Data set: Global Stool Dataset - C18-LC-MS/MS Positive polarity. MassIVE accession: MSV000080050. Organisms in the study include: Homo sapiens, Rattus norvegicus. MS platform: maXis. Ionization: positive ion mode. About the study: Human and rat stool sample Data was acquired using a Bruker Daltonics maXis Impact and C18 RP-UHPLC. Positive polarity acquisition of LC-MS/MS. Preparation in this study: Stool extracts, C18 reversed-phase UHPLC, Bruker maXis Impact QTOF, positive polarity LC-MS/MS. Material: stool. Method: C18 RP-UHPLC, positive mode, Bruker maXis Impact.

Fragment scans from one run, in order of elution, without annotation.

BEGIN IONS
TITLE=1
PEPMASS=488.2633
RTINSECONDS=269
100.023 29
149.067 27
155.119 84
176.037 26
180.106 27
191.050 38
213.109 89
214.113 28
217.071 34
241.103 66
296.201 100
328.174 81
354.196 43
488.264 49
END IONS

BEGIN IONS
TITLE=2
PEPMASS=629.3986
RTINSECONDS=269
110.076 33
126.094 38
173.133 49
180.106 43
201.130 41
229.157 100
230.162 42
281.125 75
284.163 89
296.153 35
302.171 37
314.166 43
345.179 37
627.333 36
END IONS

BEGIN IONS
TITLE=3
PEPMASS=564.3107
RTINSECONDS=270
110.074 31
136.078 42
159.091 26
164.077 38
180.104 35
181.107 27
182.095 41
212.104 45
242.115 37
250.176 30
254.118 40
272.128 100
474.275 69
564.305 90
END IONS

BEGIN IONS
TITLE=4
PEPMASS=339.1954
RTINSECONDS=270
126.094 4
136.078 54
137.082 5
164.073 100
165.075 10
166.088 2
178.091 1
182.084 21
182.111 3
183.084 3
231.093 2
291.115 2
320.122 1
337.123 3
END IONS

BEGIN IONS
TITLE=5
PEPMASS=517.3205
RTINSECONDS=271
110.074 30
120.081 7
162.103 11
180.106 15
197.132 7
207.124 8
208.111 6
213.138 15
215.142 9
223.132 6
225.138 100
226.143 15
373.136 6
517.317 27
END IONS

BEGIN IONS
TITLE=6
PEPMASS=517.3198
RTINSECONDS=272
110.072 26
129.103 6
162.105 12
163.084 5
166.090 6
168.105 8
180.106 20
204.102 6
207.126 13
213.137 11
215.114 6
225.136 100
226.138 14
517.320 31
END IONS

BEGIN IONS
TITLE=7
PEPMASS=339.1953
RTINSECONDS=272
122.060 2
124.077 4
126.096 4
136.077 50
137.080 7
150.062 3
164.073 100
165.076 13
182.083 23
222.089 2
233.103 2
238.122 2
291.119 4
337.120 4
END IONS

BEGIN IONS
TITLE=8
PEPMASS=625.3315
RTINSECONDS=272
164.067 22
166.085 16
168.104 14
180.101 35
215.145 14
305.191 20
343.166 43
344.176 100
397.209 14
464.219 18
540.012 18
622.037 58
623.049 29
625.327 27
END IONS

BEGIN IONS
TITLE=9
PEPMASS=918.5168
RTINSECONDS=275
140.105 4
162.127 8
166.087 3
180.104 3
229.159 3
262.133 4
305.187 5
339.143 3
345.111 4
432.352 4
901.514 5
916.398 3
916.472 4
918.516 100
END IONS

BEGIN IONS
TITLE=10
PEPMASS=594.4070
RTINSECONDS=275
136.074 7
140.109 10
162.127 11
180.103 19
181.108 8
215.137 7
292.098 6
452.223 8
558.394 10
576.389 24
577.401 13
592.276 6
592.308 8
594.407 100
END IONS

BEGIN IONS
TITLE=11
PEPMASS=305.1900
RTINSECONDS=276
108.082 15
120.082 12
121.090 11
124.077 16
138.093 18
162.093 10
166.088 16
167.095 6
168.103 5
180.104 100
181.106 11
200.145 4
217.173 4
245.167 16
END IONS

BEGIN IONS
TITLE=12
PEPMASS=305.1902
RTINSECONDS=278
95.087 4
108.082 15
120.083 13
121.090 12
122.097 4
124.077 16
138.093 21
162.092 8
166.088 17
167.094 4
180.104 100
181.107 12
245.168 19
246.169 5
END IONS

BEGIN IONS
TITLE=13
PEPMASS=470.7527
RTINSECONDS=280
140.108 19
141.117 11
145.052 12
162.128 48
163.079 11
180.102 18
426.276 15
432.347 36
433.359 12
452.747 19
461.748 76
462.253 44
462.752 21
470.753 100
END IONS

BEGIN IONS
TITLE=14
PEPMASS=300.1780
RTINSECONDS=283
108.081 19
123.044 20
130.085 20
131.087 17
146.064 31
164.071 15
166.087 27
178.087 100
179.091 35
180.100 34
253.131 17
262.145 22
285.160 17
293.152 20
END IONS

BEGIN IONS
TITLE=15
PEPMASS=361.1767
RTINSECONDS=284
137.058 11
137.080 11
140.033 10
148.079 12
157.101 14
164.075 19
166.071 11
180.101 13
182.083 14
196.111 11
204.064 100
256.233 21
271.141 11
361.177 61
END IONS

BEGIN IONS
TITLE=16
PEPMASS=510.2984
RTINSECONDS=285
120.082 100
129.104 51
162.092 12
173.130 23
180.103 54
181.104 10
198.123 14
199.107 9
201.126 34
207.113 29
216.136 35
229.158 48
235.111 15
316.154 17
END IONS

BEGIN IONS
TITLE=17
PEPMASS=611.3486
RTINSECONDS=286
180.103 18
343.169 66
344.175 69
345.184 91
346.186 16
468.254 13
469.262 16
470.269 75
471.273 23
486.264 64
487.266 24
591.321 12
609.334 23
611.349 100
END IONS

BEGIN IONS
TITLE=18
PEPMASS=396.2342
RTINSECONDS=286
117.069 3
118.065 5
120.083 3
126.093 5
138.092 3
144.082 2
162.094 3
164.073 3
180.103 100
181.105 10
190.088 14
272.132 3
351.172 17
352.176 7
END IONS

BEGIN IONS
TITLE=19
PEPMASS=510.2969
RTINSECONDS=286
116.071 13
120.081 100
129.102 36
162.091 14
168.104 12
173.130 29
180.104 44
181.047 15
201.123 28
207.112 16
216.136 34
217.099 19
229.121 24
229.156 28
END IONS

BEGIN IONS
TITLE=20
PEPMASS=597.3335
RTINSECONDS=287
180.102 23
274.090 8
284.197 8
292.097 100
293.100 18
294.097 16
345.183 23
470.265 26
471.266 7
472.248 28
473.252 9
594.405 11
595.406 7
597.332 32
END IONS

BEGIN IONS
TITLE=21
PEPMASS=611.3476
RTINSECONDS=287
180.103 16
343.167 83
344.174 75
345.181 100
346.186 15
466.238 19
468.247 15
470.267 71
471.272 20
486.262 70
487.267 17
591.321 14
609.334 40
611.347 86
END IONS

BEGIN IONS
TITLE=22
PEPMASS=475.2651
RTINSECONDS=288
120.082 15
166.083 11
180.104 28
182.093 12
204.068 9
222.096 10
347.171 45
348.177 27
368.258 23
414.250 14
440.241 9
457.260 17
472.264 11
475.264 100
END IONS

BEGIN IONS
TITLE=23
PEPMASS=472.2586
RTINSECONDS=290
122.073 13
133.100 11
166.092 12
168.104 18
180.102 37
182.094 24
301.167 17
303.176 13
347.175 100
348.178 31
365.148 10
430.226 12
456.138 11
472.256 18
END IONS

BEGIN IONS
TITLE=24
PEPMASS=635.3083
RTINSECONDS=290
180.104 7
298.151 3
301.160 4
305.195 3
343.167 100
344.171 31
345.177 5
466.235 5
467.246 4
468.251 4
510.228 4
511.242 7
633.340 5
635.315 18
END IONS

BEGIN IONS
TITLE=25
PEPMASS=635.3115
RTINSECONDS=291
129.103 6
180.104 14
245.126 5
281.088 5
331.133 5
341.144 5
343.166 100
344.171 41
345.168 7
510.218 7
511.217 14
633.334 8
633.348 11
635.307 15
END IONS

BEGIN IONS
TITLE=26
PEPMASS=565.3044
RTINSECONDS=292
136.070 8
168.100 7
180.103 26
206.079 11
215.139 10
262.086 27
271.144 76
272.152 100
273.156 11
397.239 13
398.236 11
440.216 28
441.232 20
565.303 55
END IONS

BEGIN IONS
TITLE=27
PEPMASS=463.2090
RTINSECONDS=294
120.082 8
126.092 10
180.102 18
204.064 9
246.076 37
260.097 8
264.088 50
265.093 8
278.102 13
290.103 7
302.106 8
320.112 13
338.124 100
339.127 29
END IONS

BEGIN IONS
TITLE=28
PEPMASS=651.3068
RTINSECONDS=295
166.087 20
180.102 38
287.140 30
289.159 19
327.132 58
338.127 30
341.151 48
342.157 33
367.131 25
464.213 20
482.230 100
483.235 60
508.212 40
510.229 24
END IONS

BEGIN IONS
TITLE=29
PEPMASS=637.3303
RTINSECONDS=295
271.145 3
329.151 2
343.168 50
344.177 100
344.783 1
345.178 28
346.180 3
468.252 3
469.259 20
470.263 7
471.268 2
512.242 13
513.244 5
637.329 39
END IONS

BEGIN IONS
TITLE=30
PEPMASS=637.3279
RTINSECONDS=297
180.101 1
271.144 2
285.160 1
329.150 1
343.167 37
344.176 100
345.178 21
346.180 3
468.249 2
469.259 16
470.262 5
512.240 11
513.245 4
637.324 29
END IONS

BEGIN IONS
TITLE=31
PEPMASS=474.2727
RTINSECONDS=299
136.088 21
137.090 2
164.079 1
168.103 5
169.106 1
170.093 8
180.103 7
182.093 100
183.095 12
275.176 1
293.188 2
346.128 3
347.128 2
474.274 11
END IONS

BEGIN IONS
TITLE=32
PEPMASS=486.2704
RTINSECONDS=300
120.079 12
147.045 13
166.088 17
180.101 57
182.083 14
196.105 19
345.145 25
359.198 40
360.199 13
361.189 100
362.188 23
363.199 15
484.289 39
486.270 30
END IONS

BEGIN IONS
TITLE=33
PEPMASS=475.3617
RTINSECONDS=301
108.082 5
111.056 5
128.071 7
136.086 18
153.065 7
166.085 7
168.103 11
170.090 7
171.076 17
180.102 22
182.092 100
183.095 12
347.192 5
475.358 16
END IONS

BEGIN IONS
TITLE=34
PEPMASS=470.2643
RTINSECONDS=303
110.071 17
126.090 15
152.071 10
156.078 13
166.085 24
180.101 41
182.093 20
285.158 11
344.170 40
345.181 100
346.128 48
346.180 29
347.135 11
470.263 55
END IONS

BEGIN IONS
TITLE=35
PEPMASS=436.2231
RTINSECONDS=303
126.091 15
146.059 8
150.092 7
180.101 8
235.113 6
247.133 6
251.119 8
265.136 6
293.128 6
294.148 8
304.122 6
311.139 100
312.141 22
436.219 13
END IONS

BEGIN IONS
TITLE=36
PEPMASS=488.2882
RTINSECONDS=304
110.071 8
120.082 3
160.091 3
168.102 5
178.097 26
179.099 4
180.101 16
184.109 9
196.108 100
197.112 12
198.113 2
345.145 4
474.357 4
488.288 20
END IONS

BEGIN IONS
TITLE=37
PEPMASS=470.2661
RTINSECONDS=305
126.091 5
166.087 14
178.086 3
180.101 7
194.081 3
271.143 3
272.150 5
285.160 6
286.163 2
303.169 3
344.172 7
345.181 100
346.184 21
470.266 48
END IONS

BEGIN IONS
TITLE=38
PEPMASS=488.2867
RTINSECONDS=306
110.072 9
120.081 8
135.121 7
178.096 31
180.102 45
196.108 100
197.109 14
324.148 10
345.148 18
346.147 10
360.145 24
361.140 12
474.357 12
488.287 15
END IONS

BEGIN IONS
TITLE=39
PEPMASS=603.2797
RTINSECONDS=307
110.070 49
136.075 40
138.097 27
167.097 30
180.101 100
214.120 30
293.177 27
298.109 41
299.131 28
301.139 30
305.187 27
311.080 32
571.286 31
587.210 33
END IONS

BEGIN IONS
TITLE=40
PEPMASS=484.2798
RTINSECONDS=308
126.094 7
152.069 6
160.076 8
166.087 14
167.085 7
180.102 25
192.101 100
193.106 27
196.109 9
327.131 6
345.144 6
360.145 42
361.143 20
484.280 85
END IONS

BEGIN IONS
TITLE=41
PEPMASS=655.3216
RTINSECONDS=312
180.101 100
181.104 27
235.100 30
299.175 25
343.165 29
344.175 34
347.152 23
402.202 33
527.282 45
528.296 33
652.376 39
653.265 24
653.371 47
655.325 33
END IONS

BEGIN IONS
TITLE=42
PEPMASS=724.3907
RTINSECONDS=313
126.090 3
166.087 3
180.102 6
303.165 3
307.126 3
309.147 5
473.217 3
474.223 32
475.225 8
599.307 67
600.311 25
601.314 6
722.384 4
724.391 100
END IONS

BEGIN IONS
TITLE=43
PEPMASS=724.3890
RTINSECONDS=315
180.101 9
273.224 6
293.180 5
295.143 9
307.127 6
309.144 5
420.225 11
421.235 5
474.221 38
475.232 14
599.308 64
600.308 32
601.315 11
724.391 100
END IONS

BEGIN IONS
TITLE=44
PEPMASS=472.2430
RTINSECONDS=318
108.080 3
124.075 7
138.090 4
139.038 3
168.064 5
168.101 13
180.101 100
181.104 11
293.185 3
303.169 13
304.169 2
346.122 2
347.158 17
348.156 3
END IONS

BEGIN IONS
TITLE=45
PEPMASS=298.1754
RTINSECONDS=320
126.089 33
152.068 25
166.084 73
178.085 37
180.100 26
211.121 45
212.127 31
213.137 33
225.134 31
270.133 19
271.141 25
272.150 34
285.157 100
286.159 29
END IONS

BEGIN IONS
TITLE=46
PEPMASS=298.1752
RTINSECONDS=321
126.091 51
148.074 20
152.068 28
166.084 91
178.085 26
180.100 46
211.121 30
212.128 40
213.137 48
225.136 40
271.141 24
272.150 30
285.156 100
286.161 20
END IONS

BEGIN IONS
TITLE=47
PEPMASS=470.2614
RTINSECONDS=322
108.042 4
124.075 4
138.091 4
150.089 4
168.064 9
168.101 6
179.089 4
180.100 100
181.104 9
303.168 18
304.174 3
346.142 3
347.157 25
348.158 7
END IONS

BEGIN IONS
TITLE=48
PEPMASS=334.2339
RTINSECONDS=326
100.074 24
117.068 17
118.086 14
119.086 100
120.083 14
126.093 13
140.107 20
158.117 62
159.117 24
176.097 13
206.043 12
210.108 29
211.143 11
334.235 14
END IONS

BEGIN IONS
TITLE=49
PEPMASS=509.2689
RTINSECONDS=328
144.079 52
168.100 15
180.100 100
206.084 18
226.092 15
281.088 15
317.162 17
331.095 16
343.167 31
372.111 15
388.169 39
491.267 15
492.159 15
494.280 18
END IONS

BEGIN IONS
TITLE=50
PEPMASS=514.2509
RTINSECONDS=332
108.080 11
146.059 18
150.092 7
168.100 30
178.085 100
179.089 16
180.099 25
213.122 7
285.156 16
345.178 25
346.181 8
438.243 8
470.260 34
471.265 17
END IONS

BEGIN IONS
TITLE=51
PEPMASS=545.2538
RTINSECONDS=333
167.087 12
168.101 32
180.041 12
180.100 56
192.097 12
197.127 16
210.126 100
227.149 16
236.100 12
272.121 12
299.135 35
300.126 14
543.314 15
545.259 12
END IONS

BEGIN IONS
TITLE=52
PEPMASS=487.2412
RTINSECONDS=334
108.081 18
149.058 12
150.090 16
153.053 10
165.052 28
166.085 10
168.100 100
169.102 11
176.071 10
180.100 34
195.062 18
293.182 30
472.339 58
473.348 9
END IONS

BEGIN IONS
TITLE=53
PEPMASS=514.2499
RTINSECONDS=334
134.092 17
166.084 24
168.099 40
178.083 73
179.088 21
180.100 100
181.102 21
213.121 70
329.153 19
343.160 24
345.176 36
389.169 18
396.325 17
470.254 38
END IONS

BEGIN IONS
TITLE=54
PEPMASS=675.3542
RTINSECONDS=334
166.081 50
180.100 100
196.092 44
213.089 32
222.070 32
228.081 48
305.180 36
482.214 46
500.236 32
501.239 34
518.241 95
519.257 58
532.254 33
673.306 31
END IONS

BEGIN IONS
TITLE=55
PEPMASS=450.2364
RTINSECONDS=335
126.089 3
128.069 5
250.108 5
251.115 4
265.131 3
273.222 3
310.128 9
325.153 100
326.156 26
327.135 5
430.328 29
431.331 12
432.333 3
450.236 9
END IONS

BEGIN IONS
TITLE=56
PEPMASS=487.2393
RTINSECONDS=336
108.080 28
126.093 21
150.089 25
153.054 28
168.099 100
169.104 16
178.045 15
180.099 52
196.097 15
275.176 20
293.183 42
455.181 38
472.337 36
487.236 17
END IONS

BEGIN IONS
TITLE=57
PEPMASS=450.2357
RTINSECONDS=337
126.091 4
128.070 6
250.108 6
251.115 5
265.131 3
273.216 3
293.126 3
310.129 6
325.153 100
326.154 21
327.135 5
430.328 34
431.331 14
450.236 6
END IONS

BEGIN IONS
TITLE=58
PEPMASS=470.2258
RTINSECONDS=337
137.058 2
166.049 3
168.099 6
178.082 3
180.099 13
181.050 4
188.069 3
255.110 2
311.134 2
317.147 3
343.163 4
345.142 100
346.146 30
347.147 4
END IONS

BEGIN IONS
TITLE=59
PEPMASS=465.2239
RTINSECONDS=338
137.057 36
159.109 32
166.088 100
171.114 34
206.078 30
266.099 85
267.107 42
294.095 30
308.109 27
343.160 78
345.145 61
345.180 49
415.188 33
447.232 27
END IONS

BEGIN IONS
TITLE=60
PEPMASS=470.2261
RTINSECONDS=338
126.091 5
142.026 4
166.047 4
166.083 4
168.098 8
178.085 8
180.101 14
213.094 5
285.124 6
343.161 17
345.141 100
346.146 29
347.157 8
348.150 5
END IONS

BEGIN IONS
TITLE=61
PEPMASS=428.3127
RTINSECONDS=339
108.079 49
123.043 55
126.090 40
128.072 50
146.025 63
168.099 94
180.098 80
194.110 39
244.139 41
257.164 47
264.099 46
273.219 62
311.097 42
428.313 100
END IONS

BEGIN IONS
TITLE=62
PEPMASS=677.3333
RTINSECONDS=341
136.076 27
168.098 33
180.100 100
181.108 24
199.177 22
306.095 32
321.137 28
324.107 38
345.145 23
347.156 23
353.172 36
354.181 27
413.158 24
532.269 22
END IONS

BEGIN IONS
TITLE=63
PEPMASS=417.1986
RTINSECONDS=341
120.081 20
126.088 28
161.130 29
166.085 30
168.100 23
180.100 60
193.097 16
215.168 18
218.083 18
232.092 26
269.080 16
292.117 57
294.136 64
295.142 100
END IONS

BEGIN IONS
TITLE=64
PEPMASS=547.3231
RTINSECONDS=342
180.101 8
225.137 8
271.142 14
272.150 47
273.152 7
297.157 43
298.166 100
299.168 27
420.222 5
422.242 73
423.246 26
424.250 9
545.305 8
547.325 55
END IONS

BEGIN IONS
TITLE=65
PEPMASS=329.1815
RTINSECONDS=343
122.096 8
145.102 3
148.071 17
174.056 3
180.097 4
182.115 13
204.094 8
205.032 3
213.101 4
221.073 6
238.074 10
256.079 4
272.121 3
329.179 100
END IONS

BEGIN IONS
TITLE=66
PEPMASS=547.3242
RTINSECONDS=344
180.100 15
225.132 7
271.142 13
272.148 35
273.148 8
297.156 39
298.165 100
299.168 25
420.222 9
422.241 63
423.245 29
424.250 5
545.313 6
547.321 51
END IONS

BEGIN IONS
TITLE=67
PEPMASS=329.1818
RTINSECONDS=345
123.081 8
134.060 7
148.071 17
152.107 7
182.119 8
183.121 8
204.095 10
206.110 8
220.065 8
229.082 9
237.107 8
238.076 7
288.077 8
329.181 100
END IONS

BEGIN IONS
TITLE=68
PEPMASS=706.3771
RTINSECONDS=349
180.100 5
182.112 4
289.115 6
343.163 5
367.210 2
385.207 2
421.165 2
439.181 5
440.185 3
456.214 4
581.293 20
582.298 9
583.301 2
706.377 100
END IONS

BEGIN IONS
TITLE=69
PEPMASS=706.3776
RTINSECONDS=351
168.103 7
180.100 17
250.110 4
289.108 7
293.186 7
307.201 5
418.150 5
439.180 8
443.179 8
456.216 8
580.290 5
581.291 27
582.300 10
706.379 100
END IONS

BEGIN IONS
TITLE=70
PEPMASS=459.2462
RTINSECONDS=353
137.059 30
176.105 21
180.101 63
181.103 20
220.128 23
246.148 22
256.129 32
274.142 27
290.135 20
316.151 60
317.164 21
334.164 100
335.166 21
457.228 25
END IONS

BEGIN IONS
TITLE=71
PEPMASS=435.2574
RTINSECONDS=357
112.075 5
116.070 8
151.122 37
152.125 4
179.116 13
180.101 4
207.112 100
208.115 14
229.152 6
292.199 7
295.144 5
414.334 13
415.341 9
416.347 4
END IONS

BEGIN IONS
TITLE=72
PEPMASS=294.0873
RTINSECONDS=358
108.079 21
131.085 26
149.014 46
168.098 21
169.053 51
170.057 23
185.085 22
187.061 28
205.065 22
213.069 24
220.050 100
221.060 27
222.048 41
223.082 29
END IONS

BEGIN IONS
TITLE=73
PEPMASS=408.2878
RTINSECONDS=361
165.010 6
170.060 6
202.084 3
206.036 12
208.058 12
220.052 8
238.062 7
248.044 3
288.044 2
294.086 10
334.084 7
336.085 3
377.123 4
408.287 100
END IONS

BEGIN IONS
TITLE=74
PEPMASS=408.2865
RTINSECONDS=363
165.008 14
170.063 21
206.034 29
208.033 12
208.059 37
220.049 23
222.048 12
238.060 20
248.048 15
260.049 11
294.085 14
334.080 22
377.124 11
408.288 100
END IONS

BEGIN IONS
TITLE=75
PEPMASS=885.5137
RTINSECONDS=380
180.102 10
343.168 30
344.173 9
456.251 11
466.237 10
468.255 34
469.252 11
582.330 8
593.335 39
594.343 14
760.429 26
761.439 14
883.505 16
885.522 100
END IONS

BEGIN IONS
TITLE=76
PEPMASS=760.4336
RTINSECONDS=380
168.105 4
180.101 8
343.167 100
344.170 21
345.170 3
347.167 2
420.221 2
456.247 3
466.238 2
468.251 33
469.254 12
595.355 2
758.415 3
760.430 21
END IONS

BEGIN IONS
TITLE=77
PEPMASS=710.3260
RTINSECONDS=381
136.111 55
168.101 22
180.101 91
181.102 48
209.092 27
293.194 44
315.177 35
404.222 28
405.228 33
418.144 100
419.142 39
464.150 27
583.292 24
595.353 27
END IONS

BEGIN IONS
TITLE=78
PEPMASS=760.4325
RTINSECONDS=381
180.104 6
293.193 2
343.167 100
344.169 24
345.173 6
456.251 5
457.239 2
468.250 28
469.253 8
470.263 4
595.345 3
635.346 2
636.344 2
760.431 35
END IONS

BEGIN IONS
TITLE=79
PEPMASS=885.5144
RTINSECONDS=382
180.102 34
343.164 42
344.174 14
456.254 17
468.251 72
469.252 15
581.338 10
591.316 15
593.337 54
594.338 22
760.430 44
761.431 22
883.506 13
885.514 100
END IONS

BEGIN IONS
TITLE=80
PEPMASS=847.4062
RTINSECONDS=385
146.061 81
180.104 41
183.150 39
211.144 62
268.167 76
291.110 33
293.127 39
300.137 85
388.170 33
413.223 58
474.206 46
500.189 36
734.322 73
847.413 100
END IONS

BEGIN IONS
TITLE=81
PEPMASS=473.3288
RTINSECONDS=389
119.084 15
126.090 11
131.085 8
133.101 17
138.093 10
147.122 9
163.145 8
168.103 11
171.120 9
175.146 8
180.102 100
181.105 22
187.150 16
409.320 9
END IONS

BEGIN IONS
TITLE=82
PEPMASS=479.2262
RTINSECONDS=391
132.084 12
145.101 12
148.084 19
166.093 12
168.097 20
180.101 15
190.086 12
201.165 12
255.213 15
273.130 14
287.131 12
351.149 16
461.218 15
479.224 100
END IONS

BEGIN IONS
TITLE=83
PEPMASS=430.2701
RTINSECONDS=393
121.098 12
125.088 20
126.089 13
136.112 100
140.106 29
166.088 13
180.101 16
185.131 16
243.145 12
255.210 16
259.179 39
273.217 25
303.171 14
414.347 16
END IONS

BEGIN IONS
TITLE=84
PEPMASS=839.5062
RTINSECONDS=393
180.102 60
293.192 32
298.167 34
420.226 38
422.243 63
423.248 34
545.316 47
546.323 34
547.330 100
548.341 59
590.343 39
714.410 34
837.500 57
839.502 91
END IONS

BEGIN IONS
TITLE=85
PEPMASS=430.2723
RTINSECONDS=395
131.083 18
136.113 100
137.115 16
140.111 19
161.133 48
173.093 16
255.207 29
259.176 19
271.211 18
272.204 20
303.170 26
412.298 21
412.329 21
414.343 21
END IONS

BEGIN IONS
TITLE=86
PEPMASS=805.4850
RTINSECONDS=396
148.111 28
165.138 6
180.102 100
181.104 11
209.127 37
293.185 8
305.186 51
306.188 11
388.224 27
389.228 6
501.307 15
502.309 7
513.308 92
514.309 29
END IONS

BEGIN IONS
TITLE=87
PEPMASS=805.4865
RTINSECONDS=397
148.112 27
180.101 100
181.103 9
209.128 27
210.132 7
293.182 8
305.184 35
306.189 14
388.222 22
389.223 10
501.311 10
502.317 7
513.305 91
514.308 35
END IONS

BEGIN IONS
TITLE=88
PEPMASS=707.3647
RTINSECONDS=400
150.091 6
180.100 13
290.105 15
397.176 8
420.188 8
439.186 12
457.194 19
470.261 8
522.263 9
564.266 16
582.282 33
583.283 14
595.357 19
707.364 100
END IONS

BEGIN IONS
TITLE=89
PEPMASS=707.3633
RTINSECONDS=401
180.102 10
290.101 17
369.186 7
439.186 11
457.199 24
470.267 8
564.264 13
568.274 7
582.277 33
583.277 24
584.288 11
595.349 13
596.344 9
707.365 100
END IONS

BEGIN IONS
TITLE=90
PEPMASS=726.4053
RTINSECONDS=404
136.111 11
169.133 9
180.102 65
181.104 16
295.137 20
305.182 12
309.143 100
310.141 23
311.127 14
418.165 9
422.224 10
433.204 10
434.235 24
595.347 10
END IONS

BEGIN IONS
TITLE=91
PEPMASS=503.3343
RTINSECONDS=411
119.087 10
121.101 18
135.112 12
147.118 9
199.071 9
213.035 10
230.145 11
255.183 100
256.189 50
277.086 9
379.258 16
443.304 10
453.343 9
501.283 9
END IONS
